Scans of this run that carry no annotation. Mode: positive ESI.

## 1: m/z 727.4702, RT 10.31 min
[203.1331,6]
[229.1470,4]
[244.1676,4]
[664.4443,4]
[685.4353,100]
[686.4376,63]
[687.4374,20]
[727.4625,10]

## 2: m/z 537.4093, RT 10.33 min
[107.9785,13]
[134.8454,14]
[174.0219,15]
[180.9946,12]
[226.9093,14]
[230.2633,13]
[235.0964,13]
[255.1545,15]
[282.2782,29]
[284.2889,27]
[299.3010,13]
[336.8258,14]
[349.1210,17]
[381.8097,13]
[382.8087,13]
[408.7933,16]
[408.8593,16]
[409.0925,15]
[453.7941,20]
[535.3236,16]
[535.3951,28]
[537.4103,100]

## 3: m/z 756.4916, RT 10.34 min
[87.0517,17]
[145.0935,14]
[175.1355,16]
[184.0737,23]
[200.1232,39]
[203.1254,20]
[204.1343,17]
[259.1569,18]
[261.1756,19]
[287.1786,16]
[305.2297,17]
[309.1785,14]
[342.1659,14]
[353.1876,20]
[408.2492,21]
[429.8627,19]
[490.7129,17]
[515.3300,16]
[582.4121,17]
[691.4302,17]
[754.5323,46]
[756.4907,100]

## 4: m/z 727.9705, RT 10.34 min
[87.0587,9]
[99.0898,6]
[102.1020,6]
[157.1334,7]
[200.1316,8]
[203.1250,6]
[206.1479,7]
[211.1033,7]
[229.1473,6]
[258.1666,9]
[262.1962,7]
[285.1341,6]
[302.7137,6]
[308.1431,6]
[309.1632,6]
[359.0029,6]
[364.2117,6]
[495.3076,7]
[685.4330,100]
[686.4346,61]
[687.4348,21]
[725.9783,10]

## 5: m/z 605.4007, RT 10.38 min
[146.9776,17]
[163.1526,14]
[199.0915,16]
[251.1210,15]
[252.1963,13]
[275.1171,14]
[279.2040,15]
[293.1617,14]
[303.8387,14]
[309.1527,14]
[322.1696,14]
[323.1623,13]
[335.2830,16]
[338.1953,13]
[348.2673,16]
[395.2127,16]
[402.7288,18]
[546.5048,17]
[602.4279,27]
[602.5252,17]
[603.4144,29]
[605.3992,100]

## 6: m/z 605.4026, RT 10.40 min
[86.9374,13]
[126.9797,13]
[151.0174,13]
[180.0787,13]
[184.8931,12]
[200.1448,12]
[225.0821,26]
[229.1368,15]
[248.1626,16]
[251.1470,13]
[279.1909,12]
[282.0413,12]
[289.9985,12]
[308.1562,18]
[393.2475,14]
[490.3109,22]
[493.2740,27]
[547.3898,14]
[602.4481,41]
[603.3311,14]
[603.4398,51]
[605.3999,100]

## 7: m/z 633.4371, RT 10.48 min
[132.1086,12]
[179.0804,13]
[181.0649,11]
[190.9263,11]
[195.0712,22]
[216.1741,13]
[241.0696,11]
[258.2883,13]
[282.3161,11]
[302.8294,11]
[315.9046,11]
[319.1812,13]
[375.2093,11]
[443.2838,11]
[453.1187,12]
[521.3086,37]
[523.3170,20]
[530.3038,11]
[534.9419,14]
[569.5386,11]
[631.3942,21]
[633.4355,100]

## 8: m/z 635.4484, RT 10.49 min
[233.0894,9]
[235.0814,8]
[256.2247,7]
[259.1732,7]
[268.3054,8]
[283.2645,7]
[285.0740,9]
[301.9121,7]
[327.3322,7]
[411.1943,10]
[412.2027,8]
[464.1129,7]
[477.3270,8]
[482.5574,7]
[503.2811,7]
[514.2706,7]
[521.3058,28]
[522.3070,13]
[523.3225,29]
[589.4317,8]
[633.4326,54]
[635.4487,100]

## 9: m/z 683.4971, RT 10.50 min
[164.0477,12]
[186.1223,12]
[210.0939,14]
[219.2118,12]
[225.0957,12]
[290.1350,11]
[308.1458,24]
[309.1443,15]
[335.2230,12]
[345.2531,12]
[385.2432,12]
[391.2832,18]
[424.2067,12]
[519.2775,12]
[519.3646,20]
[520.3660,34]
[551.3255,17]
[607.3857,13]
[627.4636,12]
[678.7890,12]
[680.4888,13]
[683.4973,100]

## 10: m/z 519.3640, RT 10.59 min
[124.0913,11]
[155.1243,12]
[158.1044,12]
[162.9167,14]
[183.1728,12]
[190.9037,21]
[217.0774,11]
[232.9074,13]
[251.1670,11]
[278.1292,10]
[295.2316,11]
[352.2558,13]
[371.2335,11]
[407.2393,37]
[407.2937,10]
[408.2449,22]
[474.4174,12]
[516.8389,13]
[517.3564,15]
[517.3898,23]
[517.4044,23]
[519.3645,100]

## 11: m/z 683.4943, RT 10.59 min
[89.0742,18]
[151.0737,16]
[157.1087,18]
[177.1168,17]
[223.8865,16]
[315.1917,18]
[335.1974,17]
[347.0260,18]
[364.9029,17]
[371.1653,17]
[389.2018,19]
[399.1906,17]
[429.9827,17]
[432.7571,16]
[441.1881,17]
[481.3702,23]
[495.2804,18]
[519.3576,100]
[520.3704,22]
[561.0014,17]
[679.4639,23]
[683.4971,74]

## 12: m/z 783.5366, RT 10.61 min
[87.0527,59]
[117.0974,20]
[139.0815,24]
[185.1230,26]
[200.1239,33]
[203.1290,100]
[204.1344,33]
[205.1343,29]
[229.1420,69]
[258.1633,44]
[287.1823,20]
[305.2128,23]
[314.1995,22]
[316.1935,33]
[348.9581,19]
[408.3014,23]
[447.0237,20]
[727.5084,25]
[756.3503,23]
[758.7249,24]
[781.5291,21]
[783.5281,28]

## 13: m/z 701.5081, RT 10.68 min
[84.0469,9]
[99.0862,8]
[157.1244,8]
[167.0942,8]
[200.1228,11]
[210.8875,8]
[217.1775,8]
[235.1803,9]
[261.1616,8]
[262.1004,8]
[309.1222,8]
[353.2234,9]
[357.2021,8]
[400.8015,9]
[416.9918,9]
[521.9592,8]
[601.7953,8]
[698.4592,14]
[698.9568,9]
[699.4455,9]
[699.4948,10]
[701.5064,100]

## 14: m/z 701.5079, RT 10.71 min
[99.0941,11]
[101.1065,11]
[119.0924,8]
[121.0723,8]
[137.1126,9]
[157.1287,11]
[201.1222,10]
[226.9489,10]
[252.1875,10]
[258.1314,10]
[359.1998,8]
[372.1616,9]
[423.9373,9]
[451.2793,11]
[459.3155,8]
[487.2725,8]
[490.8729,9]
[490.9478,9]
[517.4230,9]
[589.3784,12]
[698.4318,13]
[701.5071,100]

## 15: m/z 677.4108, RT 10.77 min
[107.0925,14]
[110.0228,14]
[142.9456,13]
[145.0925,13]
[160.9567,15]
[226.0156,15]
[227.1107,13]
[247.0184,11]
[275.9493,13]
[341.0316,12]
[371.0465,12]
[371.7399,11]
[391.2543,21]
[409.2666,11]
[465.0135,13]
[465.3371,15]
[501.4241,12]
[537.3669,11]
[573.4202,14]
[589.3521,12]
[673.4921,13]
[677.4075,100]

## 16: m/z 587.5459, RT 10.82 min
[151.0761,7]
[184.8961,7]
[188.0444,6]
[228.0818,6]
[240.8029,7]
[249.1406,6]
[257.0972,6]
[263.1081,6]
[324.0854,5]
[343.1413,6]
[345.1585,7]
[345.2139,6]
[417.9494,6]
[421.2925,6]
[489.2657,5]
[526.3680,7]
[527.0660,6]
[541.4332,7]
[547.3002,6]
[585.4697,32]
[585.5347,6]
[587.5436,100]

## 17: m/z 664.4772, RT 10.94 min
[214.1236,18]
[233.1257,16]
[235.1331,14]
[240.1678,18]
[278.1414,20]
[322.2021,14]
[324.1471,26]
[335.2082,15]
[349.1212,14]
[355.2765,17]
[394.2097,14]
[489.8681,15]
[492.3207,27]
[492.4055,15]
[550.3625,20]
[604.4576,18]
[610.3725,15]
[661.4219,19]
[661.4883,26]
[662.3900,17]
[662.4912,100]
[664.4751,87]

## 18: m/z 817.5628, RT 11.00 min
[87.0637,26]
[157.1289,27]
[184.0728,29]
[216.1125,26]
[224.1071,31]
[227.9623,26]
[259.1577,33]
[260.9464,29]
[281.1080,25]
[291.2292,34]
[293.1728,27]
[320.1546,37]
[361.7285,29]
[364.9340,31]
[477.3128,28]
[478.8362,27]
[491.1593,27]
[814.5427,63]
[815.0301,78]
[815.5422,91]
[816.0273,27]
[817.5612,100]

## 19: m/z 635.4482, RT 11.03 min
[87.0533,7]
[160.1404,6]
[177.1671,6]
[184.8959,6]
[194.0226,6]
[233.0742,7]
[249.1156,6]
[298.0630,6]
[364.9447,6]
[411.1950,13]
[482.5263,7]
[483.5315,6]
[515.0238,6]
[521.3037,17]
[522.3097,13]
[522.4124,6]
[523.3239,22]
[524.3302,6]
[632.4026,7]
[633.4317,44]
[633.5262,6]
[635.4478,100]

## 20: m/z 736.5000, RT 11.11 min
[98.0778,18]
[222.9838,19]
[229.0772,18]
[239.0968,53]
[257.0055,19]
[293.1866,16]
[319.1987,17]
[369.2264,23]
[439.2332,16]
[481.8033,16]
[560.3204,16]
[569.3723,16]
[623.0414,16]
[674.4803,16]
[692.9875,16]
[710.9785,17]
[733.4873,81]
[733.9963,23]
[734.5048,100]
[734.6964,22]
[734.9927,16]
[736.5005,52]

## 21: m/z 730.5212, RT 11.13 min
[193.0919,11]
[199.0020,8]
[200.1066,8]
[205.1107,14]
[209.0811,9]
[215.1460,9]
[237.0773,13]
[284.2625,9]
[297.1475,8]
[419.9189,9]
[486.9691,10]
[519.2687,9]
[621.3592,9]
[646.4191,9]
[662.4993,8]
[666.5204,11]
[685.5024,12]
[686.4305,15]
[687.4310,11]
[727.4549,11]
[728.5023,21]
[730.5226,100]

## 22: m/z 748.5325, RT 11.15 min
[132.9962,9]
[136.0554,10]
[200.0964,10]
[203.1255,14]
[237.1095,10]
[293.1961,10]
[322.2145,10]
[340.2097,9]
[361.2138,10]
[363.2151,10]
[396.3402,10]
[450.3332,10]
[505.4464,11]
[551.4424,12]
[553.3747,14]
[636.4096,11]
[637.3918,11]
[666.5453,16]
[688.5128,45]
[689.5248,21]
[690.5090,12]
[748.5339,100]

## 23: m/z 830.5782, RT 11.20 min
[87.0545,10]
[137.0639,10]
[203.1317,10]
[207.1260,11]
[216.9287,9]
[261.0718,9]
[261.1759,10]
[336.1708,10]
[355.0679,11]
[395.2103,11]
[407.2467,9]
[459.7266,12]
[535.0797,10]
[540.9446,9]
[561.4692,9]
[573.2305,10]
[608.4412,13]
[657.4018,10]
[676.1987,12]
[821.4684,12]
[828.5557,13]
[830.5751,100]

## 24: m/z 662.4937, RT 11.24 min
[140.0697,7]
[186.1244,7]
[233.0388,9]
[271.0956,10]
[308.1498,7]
[310.1035,8]
[329.7740,7]
[337.1578,11]
[338.1690,7]
[371.2438,7]
[420.3068,19]
[434.2043,7]
[439.3474,9]
[479.2166,7]
[479.2601,7]
[495.2526,9]
[550.3674,26]
[550.4421,7]
[551.3379,7]
[551.3757,15]
[601.4265,9]
[662.4957,100]

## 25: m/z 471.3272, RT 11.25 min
[80.9588,16]
[90.9805,11]
[135.0067,16]
[159.0150,17]
[160.0367,11]
[184.8980,13]
[187.0938,16]
[195.1033,16]
[198.9929,11]
[220.9746,14]
[253.1373,12]
[267.9367,12]
[287.1746,16]
[297.1019,14]
[307.0203,14]
[326.1239,11]
[337.1646,13]
[371.1557,14]
[388.9731,13]
[401.2611,13]
[436.3733,12]
[471.3297,100]

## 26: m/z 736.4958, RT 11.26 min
[87.0632,29]
[178.0938,28]
[203.1305,25]
[221.0869,26]
[239.0894,40]
[247.0827,29]
[261.0639,31]
[281.1499,31]
[290.1466,26]
[385.7455,25]
[394.2521,35]
[401.2493,25]
[409.2244,27]
[476.2534,29]
[542.4821,27]
[650.4998,31]
[675.5114,37]
[689.4246,32]
[712.4699,32]
[733.4876,42]
[734.6059,29]
[736.5065,100]

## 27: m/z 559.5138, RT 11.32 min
[87.0523,14]
[109.1091,12]
[132.9981,15]
[185.8862,13]
[201.0145,13]
[221.1198,12]
[225.0775,12]
[239.0445,13]
[281.2970,13]
[286.9663,15]
[301.1454,13]
[335.2031,14]
[347.2440,12]
[399.2298,12]
[405.1977,13]
[444.1360,13]
[515.3146,16]
[516.3336,14]
[525.8522,21]
[557.4408,33]
[557.5829,14]
[559.5134,100]

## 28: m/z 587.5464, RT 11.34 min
[98.9277,11]
[117.0898,12]
[135.0880,13]
[158.9676,13]
[175.1435,15]
[177.0162,13]
[226.9425,11]
[261.0742,13]
[314.9432,10]
[324.1570,12]
[336.9757,13]
[342.1956,12]
[361.0890,12]
[361.1267,13]
[377.2399,13]
[382.9251,15]
[430.2794,11]
[459.3842,12]
[474.4388,11]
[507.3338,14]
[584.5733,11]
[587.5479,100]

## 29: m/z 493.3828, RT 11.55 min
[98.9372,17]
[127.0419,13]
[147.0012,14]
[161.1322,14]
[185.8964,15]
[201.8743,17]
[235.8215,18]
[262.8039,13]
[269.1369,33]
[277.2434,13]
[287.1500,13]
[308.8057,13]
[309.8125,16]
[345.2455,13]
[353.1015,13]
[381.2570,100]
[381.8030,19]
[382.2643,24]
[408.9905,15]
[475.4028,14]
[489.3119,15]
[493.3845,75]

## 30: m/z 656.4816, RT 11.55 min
[196.1762,17]
[216.9271,19]
[226.0799,20]
[226.9501,20]
[269.2459,18]
[271.0036,19]
[271.2294,17]
[283.1528,24]
[294.1826,18]
[297.2077,20]
[302.0977,18]
[320.1183,20]
[340.1270,22]
[398.8195,19]
[410.1974,18]
[477.3105,22]
[479.0592,18]
[544.3520,62]
[545.3633,19]
[546.3722,25]
[640.5945,20]
[656.4810,100]

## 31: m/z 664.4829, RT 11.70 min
[90.9869,24]
[165.0965,24]
[223.1624,29]
[223.2663,30]
[225.0818,25]
[264.9763,32]
[292.1976,24]
[315.2588,25]
[323.0464,25]
[350.2344,26]
[363.8004,29]
[409.9718,31]
[431.1643,26]
[452.2777,24]
[469.3242,24]
[469.4017,28]
[514.1964,24]
[587.8538,27]
[660.4919,25]
[661.4603,63]
[662.4720,83]
[664.4843,100]

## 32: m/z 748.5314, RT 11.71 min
[87.0524,12]
[132.0740,14]
[173.9881,12]
[175.1331,17]
[191.0302,12]
[233.0895,12]
[242.8494,14]
[266.9852,12]
[320.1382,12]
[354.9735,14]
[376.2718,14]
[399.8385,14]
[440.8252,12]
[485.4175,13]
[491.9872,13]
[500.0757,15]
[519.0333,12]
[666.5344,27]
[688.5222,18]
[689.5146,18]
[744.8376,13]
[748.5329,100]

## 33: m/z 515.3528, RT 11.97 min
[145.0678,15]
[180.1154,9]
[218.1176,9]
[237.1026,12]
[268.2621,9]
[268.7507,7]
[283.2703,12]
[311.2912,8]
[336.8021,11]
[345.1758,10]
[363.7761,23]
[373.1920,10]
[413.2837,9]
[426.7885,10]
[431.4293,8]
[469.3089,17]
[471.3769,8]
[481.2945,8]
[489.7875,8]
[513.3228,12]
[513.4761,8]
[515.3501,100]

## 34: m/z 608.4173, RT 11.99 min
[87.0521,12]
[97.0680,13]
[99.0836,12]
[117.0873,12]
[135.1199,11]
[149.0448,14]
[189.0250,15]
[239.0901,11]
[291.0818,13]
[300.9965,13]
[357.1438,16]
[429.2107,12]
[473.4247,11]
[520.5811,11]
[541.4360,12]
[545.4815,13]
[570.6881,13]
[603.4609,11]
[604.4037,12]
[605.4091,13]
[606.6880,20]
[608.4154,100]

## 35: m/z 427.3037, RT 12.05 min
[134.0228,12]
[176.0392,12]
[176.1658,11]
[185.1338,13]
[185.7916,12]
[190.9010,12]
[217.2005,14]
[272.8142,10]
[291.0014,11]
[311.2186,13]
[343.2298,11]
[358.9468,12]
[365.2372,11]
[366.1875,13]
[371.1577,27]
[373.1932,14]
[385.1769,18]
[387.2369,14]
[424.3460,16]
[425.2906,20]
[425.3589,18]
[427.3036,100]

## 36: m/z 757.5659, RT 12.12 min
[64.8908,11]
[87.0531,10]
[157.1136,12]
[203.1935,11]
[223.0666,10]
[225.0778,9]
[226.9541,9]
[233.1713,9]
[293.0973,11]
[299.0590,16]
[316.2251,9]
[355.0660,9]
[359.9756,11]
[407.0519,10]
[427.1431,10]
[450.8478,10]
[494.9984,12]
[522.2487,9]
[645.4402,16]
[755.5411,10]
[755.8034,11]
[757.5710,100]

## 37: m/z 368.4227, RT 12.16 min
[54.9823,6]
[80.0550,8]
[80.9556,5]
[90.9820,7]
[107.0935,9]
[107.9757,7]
[133.0891,7]
[133.1189,6]
[135.0061,4]
[175.0423,7]
[184.8905,4]
[185.8931,6]
[193.9934,5]
[244.0104,5]
[284.2904,7]
[324.3221,13]
[325.3241,8]
[349.3201,5]
[366.3997,5]
[366.4243,8]
[366.6603,5]
[368.4211,100]

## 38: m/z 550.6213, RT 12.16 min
[81.0755,11]
[97.1107,12]
[150.1309,10]
[153.0530,13]
[173.1016,13]
[193.0173,11]
[212.8384,14]
[226.9544,15]
[226.9767,11]
[245.0767,12]
[289.1304,15]
[324.0472,11]
[329.2349,12]
[333.7226,10]
[376.1068,11]
[414.0015,11]
[446.9823,10]
[465.3135,11]
[505.4916,10]
[511.3723,11]
[548.5059,11]
[550.6213,100]

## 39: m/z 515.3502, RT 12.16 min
[96.9306,10]
[122.9924,14]
[135.0107,11]
[143.0393,11]
[158.9641,11]
[176.0659,12]
[184.8836,10]
[195.0080,11]
[226.9588,10]
[231.0981,10]
[233.0725,9]
[241.1096,9]
[274.2751,9]
[286.9847,11]
[305.0645,9]
[336.1746,11]
[337.1448,10]
[346.1944,10]
[399.2511,12]
[405.1912,10]
[470.3289,10]
[515.3477,100]

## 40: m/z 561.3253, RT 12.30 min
[107.9725,19]
[116.9975,22]
[149.1305,18]
[185.1151,18]
[223.8838,17]
[226.9578,17]
[230.9128,19]
[341.1893,20]
[343.0461,20]
[356.9652,20]
[376.3684,18]
[419.3125,18]
[457.2857,18]
[461.3853,19]
[513.3566,18]
[515.3187,21]
[528.8206,18]
[558.4830,25]
[559.3162,19]
[559.3798,58]
[559.5168,90]
[561.3260,100]

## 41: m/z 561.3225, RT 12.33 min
[87.0433,14]
[124.0539,13]
[140.0539,15]
[150.9396,13]
[163.0033,15]
[180.2018,15]
[184.8891,14]
[270.0344,12]
[299.1662,12]
[325.0316,14]
[333.0072,12]
[343.2231,21]
[356.9279,13]
[357.1523,13]
[375.3244,13]
[515.3257,31]
[532.4706,13]
[558.2469,16]
[558.3519,13]
[559.3816,65]
[559.5183,100]
[561.3228,63]

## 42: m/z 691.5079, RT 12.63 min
[87.0482,13]
[89.0644,13]
[157.1254,13]
[158.9655,13]
[216.9153,13]
[217.0793,12]
[218.9313,12]
[259.1303,13]
[283.2665,14]
[294.9331,15]
[326.8848,12]
[343.2314,13]
[354.8817,13]
[370.0683,12]
[412.1927,13]
[448.3631,12]
[537.4048,13]
[540.3812,12]
[579.3821,48]
[604.5251,16]
[689.4815,23]
[691.5079,100]

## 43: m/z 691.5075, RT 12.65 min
[90.9901,11]
[158.9700,13]
[241.0647,9]
[242.0696,9]
[243.0998,10]
[268.1649,9]
[269.0673,9]
[287.9469,10]
[303.1306,8]
[330.8329,13]
[384.8524,8]
[386.9963,9]
[421.2428,9]
[427.1383,8]
[465.2415,13]
[577.3704,14]
[578.3602,14]
[579.3813,14]
[689.4459,19]
[689.4976,26]
[689.5635,14]
[691.5104,100]

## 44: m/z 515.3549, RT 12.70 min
[135.0076,12]
[137.0221,10]
[158.9684,10]
[194.0233,10]
[213.0177,14]
[245.0700,9]
[247.0938,12]
[270.9763,9]
[274.9897,9]
[283.2545,10]
[291.1347,12]
[312.9404,9]
[328.9032,9]
[386.1854,9]
[397.8151,14]
[426.7956,11]
[440.2341,15]
[457.4155,12]
[458.2576,9]
[500.2283,11]
[513.4406,12]
[515.3533,100]

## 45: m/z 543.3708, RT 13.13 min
[65.9309,14]
[230.9927,13]
[235.9846,10]
[256.2596,10]
[257.2791,12]
[263.0502,10]
[283.2780,9]
[331.1484,13]
[343.1636,9]
[401.1552,10]
[412.8974,12]
[439.1407,12]
[457.5374,13]
[481.3094,9]
[539.4017,12]
[540.2870,9]
[540.3956,100]
[540.5300,15]
[540.8080,9]
[541.0728,9]
[541.3995,31]
[541.5214,9]

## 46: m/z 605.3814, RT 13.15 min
[90.1034,6]
[134.0943,9]
[183.2052,6]
[200.1310,10]
[216.9283,6]
[238.1884,9]
[255.1538,9]
[294.1809,9]
[349.8427,6]
[364.0418,7]
[371.1534,7]
[397.2196,8]
[475.2755,8]
[478.9358,9]
[501.4282,7]
[531.4019,8]
[537.3943,100]
[538.3976,47]
[539.3979,21]
[557.3262,7]
[603.4063,27]
[605.3843,9]

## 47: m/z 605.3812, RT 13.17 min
[165.0166,5]
[197.0244,7]
[200.9693,7]
[216.9261,7]
[242.1156,7]
[262.8631,5]
[279.0083,5]
[334.9864,6]
[340.9576,6]
[355.0819,5]
[369.2054,6]
[400.2358,5]
[401.2545,5]
[457.2395,5]
[527.6412,5]
[537.3934,100]
[538.3956,43]
[539.4019,19]
[540.3912,6]
[547.2397,5]
[603.4002,8]
[605.3830,18]

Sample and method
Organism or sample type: Mus musculus
Mass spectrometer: maXis
Health: healthy
Method: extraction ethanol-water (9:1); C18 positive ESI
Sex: female
Genotype: specific pathogen free
Extract: ethanol-water (9:1)
Project: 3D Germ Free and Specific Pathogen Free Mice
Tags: mouse
Accession: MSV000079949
